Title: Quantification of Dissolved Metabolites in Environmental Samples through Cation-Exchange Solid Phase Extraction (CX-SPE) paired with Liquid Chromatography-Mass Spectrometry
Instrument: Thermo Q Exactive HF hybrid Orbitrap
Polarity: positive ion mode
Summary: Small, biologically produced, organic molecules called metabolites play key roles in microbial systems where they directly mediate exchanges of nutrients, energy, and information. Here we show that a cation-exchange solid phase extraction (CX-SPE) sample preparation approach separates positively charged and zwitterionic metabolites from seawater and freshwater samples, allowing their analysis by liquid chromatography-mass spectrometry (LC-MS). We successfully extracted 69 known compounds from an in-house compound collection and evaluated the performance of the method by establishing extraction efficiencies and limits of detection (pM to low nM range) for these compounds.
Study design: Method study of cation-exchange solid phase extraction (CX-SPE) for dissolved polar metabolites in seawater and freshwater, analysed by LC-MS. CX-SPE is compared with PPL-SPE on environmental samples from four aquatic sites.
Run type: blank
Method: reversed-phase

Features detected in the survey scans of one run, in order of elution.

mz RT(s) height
265.180 570 9.3e4
410.160 570 7.2e4
141.014 570 9.9e4
480.296 570 7.8e4
332.041 570 7.0e4
142.034 571 1.7e5
211.169 571 6.0e4
524.323 572 6.8e4
102.092 572 1.3e5
218.050 572 9.5e4
181.014 572 5.7e4
223.064 573 2.7e5
430.202 573 2.6e5
315.196 573 1.8e5
297.083 573 1.3e5
337.075 573 1.1e5
214.253 573 9.8e4
568.349 573 9.2e4
197.537 573 7.5e4
332.120 573 6.3e4
468.058 573 5.0e4
188.564 573 3.1e5
267.091 574 1.8e5
192.062 574 1.7e5
119.086 574 1.6e5
453.168 574 9.6e4
612.375 574 9.3e4
488.099 574 7.8e4
135.081 574 6.9e4
499.165 574 5.3e4
514.317 574 3.1e5
268.110 574 1.8e5
247.596 574 1.5e5
281.139 574 1.1e5
486.266 574 4.9e4
391.285 574 2.2e5
656.401 574 7.7e4
297.243 575 7.7e4
94.546 575 1.4e5
124.041 575 1.3e5
303.196 575 8.8e4
223.001 575 5.5e4
188.564 575 3.4e5
440.171 575 1.1e5
102.092 576 1.4e5
301.217 576 6.0e4
122.539 576 6.3e4
251.164 576 1.4e5
288.290 576 6.5e4
258.279 576 5.1e4
352.155 577 1.2e5
277.217 577 1.0e5
380.186 577 6.8e4
209.077 577 1.6e5
181.014 577 5.8e4
231.138 577 5.1e4
278.091 578 5.5e4
297.073 578 2.0e5
517.229 578 1.2e5
562.287 578 7.5e4
534.256 578 2.6e5
539.211 578 9.1e4
102.092 579 1.6e5
140.015 579 1.0e5
329.215 579 8.5e4
322.274 579 5.4e4
327.159 579 1.4e5
317.212 580 3.5e5
488.207 581 7.9e4
404.265 581 1.3e5
359.128 581 9.6e4
256.227 581 9.8e4
468.166 581 9.6e4
275.164 581 9.4e4
295.227 581 7.2e4
355.238 582 3.1e5
281.248 582 1.5e5
299.258 582 1.3e5
147.031 582 9.2e4
151.097 582 6.3e4
334.296 582 6.3e4
181.014 582 5.2e4
219.138 582 1.5e5
215.082 582 7.6e4
291.253 583 2.3e5
336.311 583 9.5e4
433.184 583 7.0e4
279.207 583 3.8e5
313.235 583 1.2e5
360.181 583 2.8e5
332.150 583 2.1e5
315.123 583 2.1e5
488.099 584 9.7e4
486.187 584 5.7e4
458.233 584 5.2e4
410.160 584 8.1e4
347.128 584 7.0e4
371.327 584 5.2e4
300.098 584 5.2e4
102.028 584 1.2e5
122.539 584 5.7e4
430.202 585 2.1e5
102.041 585 1.2e5
267.091 585 6.9e4
122.556 585 6.1e4
164.982 585 4.9e4
335.279 585 3.4e5
95.050 585 2.5e5
472.213 585 6.8e4
357.261 585 1.3e5
380.337 585 8.7e4
437.175 585 8.4e4
230.248 586 9.3e4
239.623 586 2.1e5
332.280 586 2.7e5
315.253 586 2.0e5
379.306 586 1.8e5
218.130 586 1.4e5
279.232 587 2.1e5
297.243 587 2.0e5
401.288 587 1.8e5
356.280 587 1.0e5
337.235 587 7.9e4
458.197 587 5.9e4
424.364 587 5.2e4
281.118 587 5.4e4
331.230 588 3.3e5
287.201 588 5.8e4
265.217 588 5.6e4
423.332 588 5.3e4
484.385 588 1.3e5
299.034 588 1.1e5
291.253 588 9.2e4
445.314 588 9.1e4
299.258 589 1.7e5
219.138 589 1.0e5
281.248 589 8.5e4
239.107 589 3.7e5
528.411 589 8.0e4
303.232 590 7.2e4
181.014 591 5.4e4
267.172 591 8.9e4
101.980 592 6.6e4
281.118 592 6.9e4
181.014 592 5.8e4
188.564 592 3.5e5
263.107 592 9.7e4
410.052 593 6.7e4
94.546 593 1.4e5
442.202 593 2.1e5
200.201 593 1.4e5
124.041 594 1.3e5
313.180 594 1.2e5
470.233 594 9.1e4
122.539 594 6.7e4
102.041 594 1.2e5
273.091 594 8.5e4
218.130 594 7.0e4
122.556 594 6.2e4
502.242 595 2.4e5
102.092 595 1.4e5
468.166 595 7.9e4
374.254 595 7.1e4
443.205 595 6.1e4
461.215 596 6.9e4
430.202 596 2.6e5
246.578 596 5.6e4
95.050 597 2.4e5
239.623 597 8.0e4
267.091 597 8.0e4
181.014 597 5.7e4
260.136 597 5.2e4
315.253 598 1.3e5
188.564 598 3.0e5
167.994 598 1.7e5
102.092 598 1.5e5
302.306 598 2.0e5
274.036 598 3.2e5
94.547 599 8.3e4
334.238 599 4.9e4
440.175 600 1.0e5
259.128 600 7.6e4
218.102 600 1.1e5
236.125 600 5.4e4
188.564 601 2.8e5
303.232 601 6.0e4
281.089 601 5.5e4
258.279 601 5.0e4
458.197 601 1.9e5
111.021 602 3.6e5
380.150 602 1.4e5
536.244 602 5.5e4
408.181 602 8.4e4
102.092 603 1.4e5
181.014 603 5.6e4
124.041 604 1.1e5
94.546 605 1.5e5
102.028 605 1.3e5
285.112 606 2.7e5
301.216 606 6.4e4
371.163 606 4.9e4
188.564 606 3.0e5
336.254 606 9.2e4
447.199 606 8.6e4
313.228 606 5.3e4
459.176 606 5.2e4
111.021 607 3.5e5
303.232 607 6.9e4
307.106 607 5.4e4
371.093 607 3.8e5
95.050 607 2.3e5
255.232 607 1.1e5
298.253 607 5.1e4
347.215 608 2.5e5
102.092 608 1.3e5
325.238 608 8.4e4
279.232 608 9.4e4
258.279 610 2.0e5
104.532 610 8.7e4
94.546 611 1.3e5
223.001 611 5.1e4
102.092 612 1.3e5
181.014 612 6.2e4
536.244 612 8.3e4
251.201 612 5.3e4
319.227 613 3.8e5
124.041 613 1.2e5
219.607 613 6.7e4
458.197 613 1.7e5
221.117 613 1.7e5
259.170 613 7.6e4
313.216 613 5.1e4
147.044 613 9.1e4
95.044 614 1.9e5
102.028 614 1.5e5
122.539 614 8.1e4
165.055 614 5.1e4
293.211 614 6.6e4
240.120 614 6.0e4
119.049 614 4.9e4
102.092 615 1.4e5
184.038 615 8.2e4
222.999 615 6.3e4
442.202 615 1.6e5
470.233 615 5.5e4
399.251 615 2.5e5
207.175 615 6.2e4
273.091 615 5.0e4
313.228 616 7.9e4
620.292 616 7.0e4
318.301 616 1.5e5
94.546 616 1.3e5
102.092 617 1.3e5
358.980 617 1.1e5
360.978 617 5.8e4
95.050 617 2.4e5
305.269 617 1.7e5
319.041 617 8.5e4
322.295 617 2.1e5
261.243 617 7.6e4
148.025 618 1.4e5
309.206 618 1.0e5
327.251 618 5.9e4
188.564 618 3.2e5
124.041 618 1.2e5
343.154 618 1.1e5
388.212 618 9.8e4
163.075 619 2.1e5
102.092 619 1.4e5
209.077 619 1.3e5
365.136 619 1.2e5
360.181 619 5.7e4
167.549 619 1.2e5
380.150 619 9.5e4
111.021 619 3.8e5
116.015 619 1.3e5
101.980 620 6.5e4
162.985 620 7.9e4
317.940 620 5.6e4
279.138 620 5.2e4
356.280 621 1.4e5
312.254 621 7.6e4
444.333 621 4.9e4
293.175 621 1.7e5
124.042 621 1.2e5
102.092 621 1.4e5
470.197 621 9.3e4
442.202 622 1.4e5
307.911 622 7.7e4
326.840 622 6.4e4
131.553 622 4.9e4
430.244 622 1.0e5
275.201 622 8.9e4
119.090 622 6.2e4
470.233 622 5.3e4
101.980 623 5.9e4
536.244 623 7.2e4
247.013 623 6.9e4
251.201 623 5.4e4
94.546 624 1.4e5
272.230 624 7.6e4
362.306 624 6.6e4
102.041 624 1.4e5
122.556 624 6.9e4
139.029 624 4.9e4
300.290 624 6.7e4
219.175 625 2.4e5
188.564 625 3.0e5
294.207 625 5.8e4
216.630 625 5.0e4
102.092 626 1.4e5
181.014 626 5.4e4
249.185 626 3.5e5
376.212 626 6.2e4
380.078 626 1.1e5
309.908 626 8.0e4
564.239 626 7.2e4
293.212 627 1.9e5
219.115 628 7.0e4
502.242 628 2.7e5
102.092 628 1.4e5
332.186 628 5.3e4
461.215 629 6.5e4
328.257 630 5.6e4
362.290 630 4.9e4
347.212 631 1.5e5
94.546 631 1.5e5
437.175 631 7.0e4
556.443 631 2.9e5
600.469 631 9.4e4
327.253 631 2.9e5
402.250 631 8.4e4
233.136 631 6.5e4
500.207 631 5.9e4
124.041 631 1.2e5
299.258 631 6.3e4
451.363 631 6.0e4
438.083 631 5.5e4
332.965 631 5.1e4
253.216 631 4.9e4
372.136 632 1.2e5
473.346 632 8.3e4
517.372 632 4.9e4
188.564 632 2.9e5
407.337 632 7.1e4
437.215 632 1.6e5
281.248 632 9.4e4
429.319 633 1.2e5
269.211 633 5.8e4
460.291 633 5.3e4
336.311 633 1.7e5
311.164 633 1.3e5
341.267 633 5.1e4
247.607 633 5.7e4
151.097 633 4.9e4
363.311 634 9.6e4
385.293 634 5.6e4
407.051 634 3.7e5
406.057 634 2.5e5
269.190 634 1.4e5
269.248 634 5.9e4
223.000 635 6.0e4
293.211 635 1.6e5
564.239 635 5.5e4
288.232 635 1.9e5
408.054 635 1.0e5
453.258 636 1.2e5
181.014 636 6.2e4
102.041 637 9.7e4
122.556 637 5.6e4
109.522 637 1.2e5
312.269 638 5.8e4
105.034 638 1.1e5
344.158 638 9.3e4
232.081 638 7.0e4
486.192 638 6.8e4
102.092 639 1.6e5
360.181 639 3.2e5
458.824 639 6.4e4
502.349 639 8.0e4
524.362 639 6.6e4
480.336 640 1.0e5
600.469 640 7.2e4
556.443 640 1.0e5
277.180 640 1.5e5
458.322 640 1.4e5
219.607 640 1.2e5
512.417 640 1.2e5
436.309 640 7.1e4
199.094 640 5.1e4
301.141 641 1.7e5
468.390 641 1.6e5
324.217 641 1.4e5
181.015 641 6.1e4
220.597 641 5.9e4
188.564 642 3.0e5
424.364 642 2.1e5
280.163 642 1.0e5
810.558 642 5.9e4
271.206 642 2.3e5
